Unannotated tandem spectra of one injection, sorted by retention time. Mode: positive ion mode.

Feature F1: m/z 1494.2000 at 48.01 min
strong (>30%): 747.654 748.678 746.657
medium (5-30%): 760.630 761.673 734.641 774.657 720.639 762.724 1435.323 773.674 930.737 721.727 931.794

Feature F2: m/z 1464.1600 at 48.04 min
strong (>30%): 746.637 718.580 720.620
medium (5-30%): 744.629 732.602 760.625 1405.229 758.682 734.738 901.710 929.565
weak (<5%): 927.794

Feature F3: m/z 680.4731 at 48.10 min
strong (>30%): 663.542 624.339 662.521
medium (5-30%): 568.565 342.721 396.298 473.370 441.431 184.158
weak (<5%): 331.331 524.607 485.401 337.190

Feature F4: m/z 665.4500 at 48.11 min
strong (>30%): 497.268 496.265 553.330
medium (5-30%): 552.327 440.203 495.262 441.206 609.392

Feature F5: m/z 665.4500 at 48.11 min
strong (>30%): 609.394
medium (5-30%): 608.479 553.344 552.368 610.010

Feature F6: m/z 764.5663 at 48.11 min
strong (>30%): 378.293 623.560 387.287
medium (5-30%): 184.025 746.646 392.281 404.318 186.093 663.501 579.574 185.090 406.357
weak (<5%): 578.628

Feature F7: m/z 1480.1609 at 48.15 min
strong (>30%): 720.624 760.581 746.623 734.627
medium (5-30%): 774.696 943.696 1421.204 748.644 747.619 719.632
weak (<5%): 761.626

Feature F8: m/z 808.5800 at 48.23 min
strong (>30%): 184.001 749.518
medium (5-30%): 667.577 625.546 653.530

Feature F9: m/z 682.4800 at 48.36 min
strong (>30%): 584.658 562.664 442.411 665.537
medium (5-30%): 664.502 673.801 626.451 441.307 520.489 558.614 646.610 311.347 674.746 504.523

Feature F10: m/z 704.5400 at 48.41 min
strong (>30%): 184.072 340.290
medium (5-30%): 341.293 339.287 185.076 365.261
weak (<5%): 364.258 366.264

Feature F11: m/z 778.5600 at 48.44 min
strong (>30%): 637.584 390.293 393.296 392.301 760.609
medium (5-30%): 394.297 364.248 389.321 387.295 386.275 418.320 415.330 385.272
weak (<5%): 361.277

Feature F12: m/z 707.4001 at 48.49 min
strong (>30%): 184.005 351.311 690.387
medium (5-30%): 185.001 321.957 333.314 689.714
weak (<5%): 609.537 566.567

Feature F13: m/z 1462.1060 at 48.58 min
strong (>30%): 744.582 718.590
medium (5-30%): 746.749 716.551 742.724 758.639 720.683 1403.145 732.726 760.749 692.660 730.658 927.814

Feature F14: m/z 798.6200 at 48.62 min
strong (>30%): 184.018
medium (5-30%): 184.985 755.535
weak (<5%): 186.011

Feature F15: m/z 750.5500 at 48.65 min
strong (>30%): 364.260 390.288 387.313 392.301 732.574
medium (5-30%): 707.540 361.280 609.576 359.353 184.044

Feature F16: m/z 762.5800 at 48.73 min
strong (>30%): 184.036
medium (5-30%): 185.024 186.010 577.582

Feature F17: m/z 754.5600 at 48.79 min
strong (>30%): 393.290 392.296 394.276 613.558 736.576
medium (5-30%): 362.257 363.266 361.255 365.236
weak (<5%): 695.502 364.244

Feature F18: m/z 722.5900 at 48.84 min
strong (>30%): 184.000 184.996
medium (5-30%): 663.480 186.006 364.232

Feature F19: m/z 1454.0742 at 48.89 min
strong (>30%): 720.575 734.593
medium (5-30%): 721.629 1395.183 748.679 747.699 722.712 707.709 746.756 732.696 708.571 917.624 735.679 733.633

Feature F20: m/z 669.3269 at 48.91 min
strong (>30%): 613.423
medium (5-30%): 652.121 295.240 557.372
weak (<5%): 614.178

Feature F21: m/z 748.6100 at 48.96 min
strong (>30%): 184.020
medium (5-30%): 184.992 364.244 186.019 385.254

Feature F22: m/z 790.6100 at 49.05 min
strong (>30%): 605.579 184.027
medium (5-30%): 649.610 185.007 406.314 747.507
weak (<5%): 186.002

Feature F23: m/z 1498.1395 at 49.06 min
strong (>30%): 749.648 1351.651 796.640 764.804 888.625 748.672 776.802 933.582 789.824 760.726 766.845 777.661
medium (5-30%): 732.675 978.958

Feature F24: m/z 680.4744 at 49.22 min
strong (>30%): 624.410 662.555
medium (5-30%): 539.631 663.520 623.476 568.493 183.982 538.559
weak (<5%): 606.453

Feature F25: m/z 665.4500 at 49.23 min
strong (>30%): 609.425
medium (5-30%): 608.541 553.368 552.384
weak (<5%): 610.190

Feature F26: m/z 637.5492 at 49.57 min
strong (>30%): 307.277 581.302
medium (5-30%): 619.553 582.292 311.207 305.267 628.932
weak (<5%): 289.304

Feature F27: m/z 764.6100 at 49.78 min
strong (>30%): 184.022 185.007
medium (5-30%): 186.015 623.539 378.257

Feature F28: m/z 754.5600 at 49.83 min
strong (>30%): 613.581 393.294 392.306
medium (5-30%): 394.285 736.606 362.269 363.267 361.271
weak (<5%): 390.297

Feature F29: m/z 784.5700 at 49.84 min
strong (>30%): 184.028 725.534
medium (5-30%): 724.577 629.594 643.594 601.544

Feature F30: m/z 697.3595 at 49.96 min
strong (>30%): 323.289 680.284
medium (5-30%): 339.998 305.298 641.519

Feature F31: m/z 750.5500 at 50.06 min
strong (>30%): 364.254 390.279 387.268 392.260 732.551
medium (5-30%): 707.548 361.258 609.543 359.241 184.017
weak (<5%): 365.252

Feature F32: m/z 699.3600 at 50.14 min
strong (>30%): 682.367 323.322 325.327
medium (5-30%): 681.680 324.298 341.990 305.306 339.987 341.065 307.307

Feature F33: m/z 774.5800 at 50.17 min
strong (>30%): 184.018
medium (5-30%): 731.519 633.596 185.014 390.271

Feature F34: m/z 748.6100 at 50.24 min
strong (>30%): 184.009 364.218
medium (5-30%): 607.578 185.010 385.240 186.010 730.563

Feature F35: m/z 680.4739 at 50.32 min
strong (>30%): 311.258 624.468
medium (5-30%): 662.561 663.474 537.425 623.757 568.357
weak (<5%): 369.320 567.573

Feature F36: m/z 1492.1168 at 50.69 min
strong (>30%): 746.643 760.649 732.590
medium (5-30%): 774.551 1433.248 772.695 605.563 788.662 734.750 972.823 758.675 704.693 786.779 971.750

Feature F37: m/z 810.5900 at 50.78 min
strong (>30%): 751.544 183.996
medium (5-30%): 627.576 655.580 750.686 625.550

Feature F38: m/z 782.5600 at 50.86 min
strong (>30%): 184.002 723.503 641.586
medium (5-30%): 627.553 599.527 640.754

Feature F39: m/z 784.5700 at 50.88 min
strong (>30%): 184.034 643.585 725.548
medium (5-30%): 724.566 629.668 601.551
weak (<5%): 741.518 185.007

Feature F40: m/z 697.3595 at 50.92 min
strong (>30%): 323.306 680.296
medium (5-30%): 340.018 305.283

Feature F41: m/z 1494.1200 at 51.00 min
strong (>30%): 734.596 760.593
medium (5-30%): 732.623 762.724 788.797 774.735 748.717 747.697 733.661 706.648 746.702 761.708 1435.161 720.601

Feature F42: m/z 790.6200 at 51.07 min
strong (>30%): 184.005 605.574
medium (5-30%): 185.007 649.530 186.014

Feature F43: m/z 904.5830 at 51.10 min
strong (>30%): 887.824 904.590 605.663 886.599 773.795 768.783
medium (5-30%): 782.678 817.526 721.504 787.721 604.710 819.666 577.639 299.116

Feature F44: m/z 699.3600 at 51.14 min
strong (>30%): 682.151 323.281
medium (5-30%): 325.361 324.260 341.957 643.450 305.275 340.088
weak (<5%): 307.203

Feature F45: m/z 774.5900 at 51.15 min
strong (>30%): 184.013
medium (5-30%): 633.586 731.513 390.240 184.956 385.249

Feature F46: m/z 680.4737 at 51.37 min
strong (>30%): 624.427 662.456
medium (5-30%): 663.516 311.343 623.469 568.436
weak (<5%): 557.516 596.619

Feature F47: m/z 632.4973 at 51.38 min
strong (>30%): 503.257 615.306 577.383
medium (5-30%): 447.116 559.407 265.234 293.251 614.045 342.283 558.759 501.910 347.245
weak (<5%): 557.673 348.313

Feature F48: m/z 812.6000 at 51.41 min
strong (>30%): 627.575 184.031
medium (5-30%): 752.568 753.571 184.952
weak (<5%): 628.577

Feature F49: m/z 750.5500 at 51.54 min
strong (>30%): 364.231 390.246 387.264 392.272 732.535
medium (5-30%): 609.535 361.238 359.225 184.013 365.282 707.571

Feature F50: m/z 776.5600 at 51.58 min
strong (>30%): 392.270 385.240
medium (5-30%): 183.997 758.548 733.529 390.261 591.543 635.550
weak (<5%): 387.251

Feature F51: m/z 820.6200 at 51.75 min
strong (>30%): 184.032 679.593 761.575
medium (5-30%): 635.660 820.632 762.628 549.494
weak (<5%): 552.383

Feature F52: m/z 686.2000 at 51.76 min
strong (>30%): 431.072 429.081 430.086
medium (5-30%): 357.052 355.040 342.983 341.008 356.039 341.993

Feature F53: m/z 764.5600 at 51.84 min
strong (>30%): 184.072
medium (5-30%): 185.075 186.076 102.127

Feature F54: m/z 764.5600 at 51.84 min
strong (>30%): 184.014 623.511 378.243
medium (5-30%): 185.012 579.612 387.276 186.021 746.560
weak (<5%): 764.558 404.354 721.592

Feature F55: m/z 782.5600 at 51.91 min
strong (>30%): 723.539 184.020 641.603
medium (5-30%): 599.529 393.295 627.551 392.289 394.289 602.625 390.291
weak (<5%): 764.621 391.284

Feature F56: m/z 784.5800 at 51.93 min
strong (>30%): 184.019 725.535
medium (5-30%): 724.549 643.615
weak (<5%): 601.543

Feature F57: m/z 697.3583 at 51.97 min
strong (>30%): 641.486 323.277 680.250
medium (5-30%): 339.999 305.267 585.392

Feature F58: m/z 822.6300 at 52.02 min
strong (>30%): 681.603 184.014
medium (5-30%): 554.427 763.578

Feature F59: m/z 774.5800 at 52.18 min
strong (>30%): 184.005
medium (5-30%): 731.487 633.573 390.246 185.014
weak (<5%): 385.247

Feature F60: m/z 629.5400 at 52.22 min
strong (>30%): 341.267 342.281
medium (5-30%): 343.262 345.240 271.193 573.464 267.213 289.215 611.571
weak (<5%): 555.561

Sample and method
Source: Homo sapiens
MS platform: LTQ Orbitrap Velos
Study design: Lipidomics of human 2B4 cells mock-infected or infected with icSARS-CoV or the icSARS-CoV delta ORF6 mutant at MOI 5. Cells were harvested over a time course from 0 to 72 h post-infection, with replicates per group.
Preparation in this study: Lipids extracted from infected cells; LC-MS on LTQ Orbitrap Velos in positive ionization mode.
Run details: time: 12 h post-infection; strain: 2B4; dose: MOI 5; material: cells; method: lipidomics, positive ionization, LTQ Orbitrap Velos; treatment: mock infection
Title: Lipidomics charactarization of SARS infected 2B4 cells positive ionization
